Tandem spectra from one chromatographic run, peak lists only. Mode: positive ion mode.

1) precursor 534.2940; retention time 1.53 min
- 25-100%: 475.2207 / 534.2943
- 5-25%: 489.2240
- 0-5%: 105.0679 / 162.9570 / 369.1675 / 475.2536 / 481.3562 / 499.3654 / 499.3900 / 517.3782 / 532.5730

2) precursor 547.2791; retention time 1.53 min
- 25-100%: 530.3730 / 547.2792
- 5-25%: 89.0600 / 133.0858 / 177.1113 / 184.0720 / 248.2082 / 291.2323 / 292.2330 / 336.2619 / 403.2298 / 404.2324 / 529.3447 / 529.3701

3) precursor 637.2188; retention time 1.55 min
- 25-100%: 637.2186
- 5-25%: 59.0621 / 577.3730
- 0-5%: 195.0387 / 293.2385 / 349.1666 / 443.2267 / 443.3173 / 494.2859 / 517.1503 / 523.9446 / 559.3716 / 619.4285 / 620.4356

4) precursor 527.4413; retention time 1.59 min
- 25-100%: 59.0625 / 527.4398
- 5-25%: 327.2033 / 328.2025
- 0-5%: 133.0870 / 467.3418

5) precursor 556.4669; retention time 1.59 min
- 25-100%: 371.2277 / 521.4186 / 539.4255
- 5-25%: 89.0600 / 133.0860 / 177.1122 / 379.2811 / 391.3584 / 485.3985 / 503.4079
- 0-5%: 327.2054 / 343.2661 / 415.2834 / 467.3911

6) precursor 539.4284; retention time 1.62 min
- 25-100%: 503.4058 / 521.4206 / 522.4211
- 5-25%: 223.1669 / 343.2658 / 391.3522 / 392.3592 / 405.3734 / 457.4138 / 468.3892 / 485.4050 / 503.4298 / 504.4208
- 0-5%: 457.3976

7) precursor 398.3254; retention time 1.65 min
- 25-100%: 398.3265
- 5-25%: 122.0654 / 271.1474 / 271.1588 / 272.1534
- 0-5%: 59.0619 / 89.0606 / 121.0664 / 256.9662 / 277.0319 / 338.9566 / 363.1945

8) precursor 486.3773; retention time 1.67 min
- 25-100%: 415.3577 / 433.3697 / 469.3884 / 486.3774
- 5-25%: 123.1192 / 153.1462 / 291.2251 / 367.3596 / 391.3445 / 391.3616 / 397.3488 / 405.3717 / 451.3714 / 469.3550

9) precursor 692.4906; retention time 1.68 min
- 25-100%: 498.3455 / 692.4926
- 5-25%: 184.0757 / 480.3374 / 496.3346 / 497.3391 / 518.3226 / 675.4674
- 0-5%: 133.0848 / 177.1089 / 305.2472 / 589.1791 / 632.2426 / 632.2685

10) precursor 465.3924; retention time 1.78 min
- 25-100%: 59.0635 / 163.1458 / 223.1721 / 224.1724 / 240.0756 / 402.3506 / 412.3345 / 430.3252 / 448.3485
- 5-25%: 95.0830 / 187.1420 / 206.1638 / 429.3312 / 430.3611

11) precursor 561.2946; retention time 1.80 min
- 25-100%: 561.2983
- 5-25%: 59.0628 / 502.2401 / 544.3897
- 0-5%: 104.1095 / 133.0847 / 281.1713 / 305.2408 / 397.1514 / 404.2360 / 501.1834 / 518.3227 / 543.3912 / 544.4487

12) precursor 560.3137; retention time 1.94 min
- 25-100%: 560.3082
- 5-25%: 501.2355
- 0-5%: 104.1072 / 281.2472 / 282.2462 / 283.2551 / 299.2571 / 319.2701 / 502.3404 / 507.4460 / 525.4512 / 543.3890 / 543.4512 / 558.5412

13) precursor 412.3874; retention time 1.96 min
- 25-100%: 59.0626 / 217.0189 / 218.0221 / 412.3918
- 5-25%: 149.0238 / 232.9810 / 293.0098 / 311.0125 / 349.2135 / 377.3236
- 0-5%: 83.0843 / 100.1151 / 250.9920 / 354.3395

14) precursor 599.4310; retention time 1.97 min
- 25-100%: 319.1950 / 599.4366
- 5-25%: 337.2047
- 0-5%: 59.0632

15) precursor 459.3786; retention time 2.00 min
- 25-100%: 59.0624 / 459.3768
- 5-25%: 319.1882 / 319.1958 / 401.1972 / 441.3374 / 442.3283
- 0-5%: 319.1796 / 337.2159 / 377.3269

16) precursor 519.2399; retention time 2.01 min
- 25-100%: 217.0207 / 239.0002 / 325.2122 / 459.2246 / 460.2546 / 519.2411
- 5-25%: 104.1075 / 146.9847 / 195.0346 / 314.2740 / 483.3725
- 0-5%: 460.2220 / 477.1573

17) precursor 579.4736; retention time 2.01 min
- 25-100%: 561.4894 / 579.4789
- 5-25%: 59.0622 / 195.0344 / 355.2185 / 385.2907 / 458.1939 / 519.2439 / 521.3444 / 521.4095 / 523.1291
- 0-5%: 281.1433 / 385.2291 / 534.2728

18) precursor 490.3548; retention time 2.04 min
- 25-100%: 59.0618 / 195.0265
- 5-25%: 116.9732

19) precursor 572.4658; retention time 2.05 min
- 25-100%: 572.4622
- 5-25%: 371.2244 / 372.2292 / 373.2339 / 555.4347
- 0-5%: 89.0603 / 133.0860 / 134.0896 / 177.1093 / 178.1159 / 184.0722 / 328.2029 / 513.2245 / 554.3588

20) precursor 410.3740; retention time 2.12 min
- 25-100%: 59.0622 / 410.3759
- 5-25%: 149.0247
- 0-5%: 57.0719 / 167.0327 / 261.1504 / 375.3130 / 393.2285 / 393.3051

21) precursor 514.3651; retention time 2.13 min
- 25-100%: 461.4013 / 514.3637
- 5-25%: 186.0828 / 433.3958 / 443.3939 / 451.4145 / 496.3490 / 497.4128
- 0-5%: 105.1101 / 185.0768 / 415.4042 / 461.3793 / 496.3626 / 496.3950

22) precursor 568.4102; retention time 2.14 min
- 25-100%: 510.3545
- 5-25%: 184.0726
- 0-5%: 492.3459

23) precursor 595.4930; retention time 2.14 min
- 25-100%: 559.4724 / 560.4753 / 577.4816 / 595.4844
- 5-25%: 184.0713 / 185.1142 / 279.2363 / 401.1915 / 405.3781 / 417.3524 / 435.3504 / 535.2012 / 535.3210 / 541.4655

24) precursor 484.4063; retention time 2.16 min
- 25-100%: 284.1786 / 285.1799 / 484.4120
- 5-25%: 89.0608 / 133.0855 / 283.1762 / 467.3872
- 0-5%: 90.0631 / 91.0649 / 134.0893 / 135.0913 / 177.1141 / 178.1153 / 179.1156

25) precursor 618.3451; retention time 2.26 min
- 25-100%: 531.2750 / 618.3436
- 5-25%: 88.0767 / 119.0848
- 0-5%: 70.0717 / 133.0662 / 263.1279 / 307.1173 / 338.2344 / 377.1944 / 397.2002 / 411.1867 / 533.3409 / 616.4681

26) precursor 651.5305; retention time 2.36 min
- 25-100%: 184.0737 / 651.5292
- 5-25%: 59.0635
- 0-5%: 185.0750 / 232.9760 / 395.0676 / 593.4713 / 607.3949

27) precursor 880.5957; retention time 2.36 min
- 25-100%: 531.2751 / 548.3007
- 5-25%: 119.0871 / 151.0953 / 333.3015 / 350.3235 / 397.2010 / 411.1843 / 880.5985

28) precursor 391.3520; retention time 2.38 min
- 25-100%: 59.0626 / 149.0232 / 391.3496
- 5-25%: 116.9649 / 167.0314 / 195.0314 / 279.1591 / 283.1591 / 331.0468 / 356.2769 / 373.3010

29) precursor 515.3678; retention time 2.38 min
- 25-100%: 515.3671
- 5-25%: 247.1695 / 265.1782 / 273.1791 / 411.1725 / 455.1817
- 0-5%: 59.0610 / 217.0134 / 245.1560 / 291.1953

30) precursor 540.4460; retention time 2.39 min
- 25-100%: 327.2008 / 540.4442
- 5-25%: 133.0860 / 505.4250 / 523.4301
- 0-5%: 89.0602 / 177.1133 / 221.1399 / 239.1563 / 469.4172 / 487.4115

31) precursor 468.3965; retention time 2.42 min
- 25-100%: 283.1742 / 405.3719 / 415.3565 / 433.3647 / 451.3787 / 468.3955
- 5-25%: 89.0601 / 133.0827 / 263.2389 / 303.2673 / 391.3522 / 391.3662 / 397.3414 / 415.3874

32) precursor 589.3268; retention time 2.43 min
- 25-100%: 589.3259
- 5-25%: 59.0624
- 0-5%: 395.0696

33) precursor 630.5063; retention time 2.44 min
- 25-100%: 630.5031
- 5-25%: 119.0849 / 416.2557 / 417.2604 / 531.2728
- 0-5%: 89.0596 / 100.1109 / 133.0858 / 263.1285 / 397.1967 / 411.1804 / 415.2513 / 595.4786 / 613.4771

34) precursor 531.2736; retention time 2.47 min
- 25-100%: 119.0853 / 531.2723
- 5-25%: 133.0653 / 397.1973 / 411.1796
- 0-5%: 91.0559 / 235.1465 / 263.1284 / 307.1170 / 472.2997 / 472.3199

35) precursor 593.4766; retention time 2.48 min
- 25-100%: 558.4586 / 593.4730
- 5-25%: 279.2260 / 280.2392 / 557.4561 / 575.4642 / 576.4669
- 0-5%: 195.0390 / 266.2157 / 399.3058 / 404.3565 / 462.3703 / 539.4540 / 540.4465

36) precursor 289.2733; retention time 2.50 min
- 25-100%: 107.0709

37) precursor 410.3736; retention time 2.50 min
- 25-100%: 149.0233 / 410.3768
- 5-25%: 57.0738 / 59.0632 / 115.0781 / 167.0339 / 261.1455 / 328.2296 / 375.3273 / 393.2166 / 393.2348 / 393.3278
- 0-5%: 71.0880 / 279.1570

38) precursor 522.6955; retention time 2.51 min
- 25-100%: 184.0721 / 504.3357 / 504.4156
- 5-25%: 104.1074 / 125.0006 / 192.9562 / 239.0068 / 339.2890 / 459.2189 / 468.3828 / 504.3637 / 506.3752
- 0-5%: 86.0973 / 491.7942

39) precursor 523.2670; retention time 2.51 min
- 25-100%: 59.0625 / 403.2112 / 505.4245
- 5-25%: 184.0677 / 184.0751 / 185.0840 / 239.9952 / 327.1978 / 359.2884 / 463.2204 / 469.4127 / 487.3901 / 487.4135 / 505.3359

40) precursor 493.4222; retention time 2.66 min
- 25-100%: 493.4178
- 5-25%: 59.0621 / 363.1727 / 364.1780 / 420.2378 / 476.3030
- 0-5%: 238.9998 / 252.0468 / 317.2546 / 433.2329 / 434.2856 / 457.3669 / 475.3701 / 476.2738

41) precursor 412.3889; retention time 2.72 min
- 25-100%: 59.0616 / 353.2670 / 412.3913
- 5-25%: 217.0152 / 218.0233 / 232.9871 / 251.0054 / 292.9940 / 352.0346 / 377.3417
- 0-5%: 184.0746 / 218.0072

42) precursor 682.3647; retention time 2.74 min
- 25-100%: 637.3004 / 682.3608
- 5-25%: 581.2412
- 0-5%: 525.1790

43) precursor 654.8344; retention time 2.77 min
- 25-100%: 581.2426 / 637.3046 / 638.3096
- 5-25%: 337.0244 / 393.0859 / 525.1798 / 582.2469

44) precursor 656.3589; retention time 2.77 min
- 25-100%: 583.2488 / 639.3112
- 5-25%: 527.1849 / 582.2457
- 0-5%: 638.3069

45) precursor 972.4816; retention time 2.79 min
- 25-100%: 637.3041
- 5-25%: 581.2441 / 654.3316 / 972.4870

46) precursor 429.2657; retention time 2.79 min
- 25-100%: 295.1949 / 313.2033
- 5-25%: 369.2327

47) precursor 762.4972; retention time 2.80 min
- 25-100%: 432.2293 / 762.5078
- 5-25%: 295.1959 / 313.2060 / 369.2321 / 450.2421 / 700.5076
- 0-5%: 699.5095

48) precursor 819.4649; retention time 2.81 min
- 25-100%: 637.3064 / 654.3344
- 5-25%: 489.1765 / 581.2467
- 0-5%: 638.3149

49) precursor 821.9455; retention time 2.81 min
- 25-100%: 637.3073 / 654.3346 / 656.8156 / 659.2868
- 5-25%: 581.2325 / 581.2570 / 660.2809 / 821.9462

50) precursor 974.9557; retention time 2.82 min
- 25-100%: 637.2985 / 637.3302 / 644.3224 / 659.2892 / 662.3199
- 5-25%: 337.2916 / 338.3059 / 353.2722 / 595.4769 / 638.3062 / 644.2973 / 644.4575 / 644.5273 / 659.2581

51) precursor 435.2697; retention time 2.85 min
- 25-100%: 353.2646 / 435.2675
- 5-25%: 104.9923 / 301.2088 / 375.2462

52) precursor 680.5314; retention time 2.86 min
- 25-100%: 313.2717 / 314.2755 / 315.2800 / 331.2862 / 332.2874 / 333.2904 / 348.3106 / 349.3114 / 350.2603 / 350.3149 / 515.3973 / 663.4444
- 5-25%: 239.2354 / 642.4647

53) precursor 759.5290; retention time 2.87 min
- 25-100%: 429.2530 / 699.5072 / 759.5306
- 5-25%: 295.1939 / 313.2049 / 369.2303 / 387.2422 / 607.4600 / 625.4717

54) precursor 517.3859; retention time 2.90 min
- 25-100%: 517.3857
- 5-25%: 186.9959 / 247.1719 / 293.2095 / 323.2159 / 353.2734 / 429.2513
- 0-5%: 104.9951 / 195.0406 / 245.1535 / 265.1797 / 353.2466 / 455.2135 / 456.9798

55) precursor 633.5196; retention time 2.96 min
- 25-100%: 633.5176
- 5-25%: 59.0619
- 0-5%: 195.0367 / 337.2301 / 353.2034 / 439.1887 / 570.3732 / 615.4183

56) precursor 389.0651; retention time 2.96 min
- 25-100%: 116.9678 / 195.0362
- 5-25%: 371.0550

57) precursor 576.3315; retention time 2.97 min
- 25-100%: 119.0857 / 531.2719 / 576.3290
- 5-25%: 133.0644 / 263.1274 / 307.1262 / 397.2076 / 411.1784 / 558.4624 / 559.3027
- 0-5%: 147.1169

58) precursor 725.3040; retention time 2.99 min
- 25-100%: 195.0346 / 725.3040
- 5-25%: 621.0410

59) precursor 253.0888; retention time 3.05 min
- 25-100%: 59.0627 / 116.9681 / 195.0358
- 5-25%: 134.9795 / 253.0901

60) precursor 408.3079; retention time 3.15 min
- 25-100%: 221.1762 / 250.1793 / 266.1720 / 406.2919 / 408.3073
- 5-25%: 81.0204 / 178.1213 / 192.1352 / 195.1214 / 220.1689 / 222.1880 / 248.1599 / 362.3045 / 391.3367

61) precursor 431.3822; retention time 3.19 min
- 25-100%: 195.0347 / 237.0823 / 431.3810
- 5-25%: 116.9660 / 165.0884 / 228.2025 / 244.1864 / 321.2040 / 413.3370
- 0-5%: 145.1078

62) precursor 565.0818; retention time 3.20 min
- 25-100%: 371.0567
- 5-25%: 195.0378 / 310.9963 / 329.0057 / 565.0771

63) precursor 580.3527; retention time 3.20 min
- 25-100%: 195.0359
- 5-25%: 116.9672 / 580.3594
- 0-5%: 545.4576 / 562.5081

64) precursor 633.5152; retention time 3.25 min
- 25-100%: 633.5124
- 5-25%: 59.0625 / 575.4583
- 0-5%: 349.0918 / 353.1944 / 353.2034 / 353.2705 / 355.2070 / 439.3291 / 573.1972 / 598.4620 / 601.4592 / 631.5198

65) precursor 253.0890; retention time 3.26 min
- 25-100%: 59.0625 / 116.9679 / 195.0363
- 5-25%: 134.9778 / 253.0905

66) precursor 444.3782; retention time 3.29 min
- 25-100%: 310.2126 / 324.2290 / 342.2381 / 384.2481
- 5-25%: 59.0619 / 100.1123 / 309.2050 / 323.2232 / 325.2328 / 328.2242 / 341.2453 / 383.2632 / 402.2696 / 409.3648

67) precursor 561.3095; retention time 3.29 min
- 25-100%: 217.0172 / 561.3088
- 5-25%: 367.2832

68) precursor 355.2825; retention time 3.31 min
- 25-100%: 103.0759 / 266.9978 / 320.2590
- 5-25%: 57.0738

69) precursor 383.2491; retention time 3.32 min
- 25-100%: 323.2239
- 5-25%: 341.2359 / 383.2531

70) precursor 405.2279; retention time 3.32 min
- 25-100%: 405.2270
- 5-25%: 195.0350 / 314.2825 / 323.2332 / 345.2172 / 370.2784 / 388.1816 / 388.2998
- 0-5%: 59.0619 / 109.1096 / 131.0686 / 149.0210 / 217.0180

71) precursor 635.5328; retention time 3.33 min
- 25-100%: 635.5315
- 5-25%: 59.0620 / 329.2456 / 517.2568
- 0-5%: 195.0272 / 355.2182 / 373.2308 / 517.2831 / 575.3862 / 599.4551 / 617.4520 / 617.4801

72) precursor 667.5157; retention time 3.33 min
- 25-100%: 323.2266 / 607.4968 / 667.5176
- 5-25%: 309.2090 / 341.2429 / 383.2460 / 473.3576
- 0-5%: 327.2234 / 383.2635 / 625.5056

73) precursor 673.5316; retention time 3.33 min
- 25-100%: 329.2422 / 673.5381
- 5-25%: 367.2823 / 389.2638

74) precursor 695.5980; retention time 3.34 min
- 25-100%: 217.0188 / 351.3087 / 411.0467 / 580.5325
- 5-25%: 195.0410 / 635.4651 / 635.5045
- 0-5%: 351.3368 / 635.4351

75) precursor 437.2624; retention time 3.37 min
- 25-100%: 59.0622 / 437.2648
- 5-25%: 195.0318 / 195.0369 / 243.0809 / 256.9655 / 316.9866 / 338.1964 / 377.0063

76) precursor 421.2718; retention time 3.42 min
- 25-100%: 169.0263 / 421.2769
- 5-25%: 95.0872 / 112.9960 / 256.9996 / 313.9999 / 361.0288 / 404.1366

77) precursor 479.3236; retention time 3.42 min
- 25-100%: 59.0623 / 479.3261
- 0-5%: 195.0320 / 309.2153

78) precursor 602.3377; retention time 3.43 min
- 25-100%: 217.0162 / 250.1802 / 602.3351
- 5-25%: 221.1784 / 362.3073 / 408.3034 / 480.2418 / 482.2177
- 0-5%: 81.0199 / 266.1801

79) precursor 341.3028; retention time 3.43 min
- 25-100%: 323.2276 / 341.3008
- 5-25%: 59.0629 / 152.0636 / 171.0575 / 228.0973 / 296.3035
- 0-5%: 57.0719 / 97.1172 / 165.0720 / 167.0836 / 215.0256 / 229.0436

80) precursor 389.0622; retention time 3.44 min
- 25-100%: 195.0358
- 5-25%: 116.9672 / 371.0547 / 389.0680

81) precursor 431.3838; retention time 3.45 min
- 25-100%: 195.0371 / 237.0818
- 5-25%: 116.9665 / 163.1526 / 244.1897 / 413.3394
- 0-5%: 134.9794

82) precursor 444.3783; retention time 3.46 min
- 25-100%: 59.0624 / 444.3812
- 5-25%: 324.2299

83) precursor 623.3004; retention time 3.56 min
- 25-100%: 623.2989
- 5-25%: 59.0620 / 561.2744
- 0-5%: 371.0440

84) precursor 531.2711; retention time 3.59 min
- 25-100%: 119.0851 / 531.2717
- 5-25%: 133.0648 / 263.1312 / 397.1909
- 0-5%: 235.1427 / 279.1192 / 307.1128 / 390.9849 / 411.1699 / 421.1314 / 457.2041

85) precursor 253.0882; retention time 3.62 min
- 25-100%: 59.0626 / 116.9678 / 195.0360
- 5-25%: 253.0889

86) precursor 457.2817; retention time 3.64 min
- 25-100%: 323.2252 / 457.2812
- 5-25%: 341.2349 / 397.2646
- 0-5%: 396.9928

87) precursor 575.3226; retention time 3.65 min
- 25-100%: 217.0178 / 575.3159
- 5-25%: 278.2168 / 558.4615
- 0-5%: 457.2786

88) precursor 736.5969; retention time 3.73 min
- 25-100%: 341.3035 / 342.3076 / 343.3103 / 359.3132 / 360.3173 / 361.3201 / 376.3409 / 377.3444 / 378.2878 / 378.3473 / 557.4415
- 5-25%: 267.2674 / 268.2719 / 736.5922

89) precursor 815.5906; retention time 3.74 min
- 25-100%: 457.2821 / 755.5660 / 815.5873
- 5-25%: 323.2256 / 341.2347 / 397.2617 / 415.2715 / 663.5197 / 681.5302

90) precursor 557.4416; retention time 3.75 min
- 25-100%: 323.2250 / 378.2890 / 557.4426
- 5-25%: 223.0467 / 245.1579 / 341.2393 / 341.3061 / 415.2732

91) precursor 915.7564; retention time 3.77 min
- 25-100%: 378.2891 / 557.4431
- 5-25%: 736.6002

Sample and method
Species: Homo sapiens
Material: fasted plasma
Method: positive mode QTOF
Clinical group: healthy control
Dataset: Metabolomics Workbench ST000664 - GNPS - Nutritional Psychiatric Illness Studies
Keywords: Metabolomics Workbench, ST000664, MS analysis
